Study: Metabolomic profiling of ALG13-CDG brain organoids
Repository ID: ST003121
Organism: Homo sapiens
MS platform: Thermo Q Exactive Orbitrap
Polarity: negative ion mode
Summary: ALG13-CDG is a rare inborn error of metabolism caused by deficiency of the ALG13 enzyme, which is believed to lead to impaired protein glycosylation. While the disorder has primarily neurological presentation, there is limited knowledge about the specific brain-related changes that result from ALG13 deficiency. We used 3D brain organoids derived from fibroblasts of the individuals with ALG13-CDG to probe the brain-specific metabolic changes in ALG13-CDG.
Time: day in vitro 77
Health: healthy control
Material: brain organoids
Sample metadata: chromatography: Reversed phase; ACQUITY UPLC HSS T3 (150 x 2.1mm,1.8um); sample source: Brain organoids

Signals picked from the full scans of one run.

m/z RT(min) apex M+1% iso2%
288.120 9.90 2.6e6 13 -
201.026 9.91 1.2e6 - -
116.035 9.91 9.6e5 - -
134.047 9.91 6.0e5 - -
382.051 9.91 5.8e5 - -
300.048 9.92 8.4e6 9 -
317.976 9.92 5.7e5 - -
199.001 9.92 5.5e5 - -
158.893 9.93 7.6e5 - -
201.904 9.93 7.1e5 - -
117.929 9.94 5.1e6 - -
116.973 9.94 9.7e5 - -
104.044 9.94 9.0e5 - -
237.871 9.94 8.6e5 - -
130.944 9.95 1.2e7 - -
300.127 9.95 1.3e6 - -
346.295 9.95 5.8e5 - -
155.002 9.98 9.4e6 - -
178.973 9.98 4.0e6 - -
127.001 9.98 2.3e6 - -
140.012 9.98 2.1e6 - -
118.927 9.98 1.3e6 - -
238.870 9.98 9.1e5 - -
156.991 9.98 8.5e5 - -
216.854 9.98 8.2e5 - -
234.872 9.98 7.5e5 - -
184.986 9.98 7.4e5 - -
213.038 9.98 7.3e5 - -
174.947 9.98 6.2e5 - -
185.043 9.99 2.8e6 7 -
171.030 9.99 1.9e6 11 -
160.893 9.99 1.5e6 - -
213.017 9.99 1.5e6 - -
172.958 9.99 1.2e6 - -
145.062 9.99 1.2e6 - -
169.012 10.00 4.2e6 6 -
114.934 10.00 2.2e6 - -
223.020 10.00 1.8e6 7 -
94.981 10.00 1.8e6 - -
217.003 10.00 1.6e6 - -
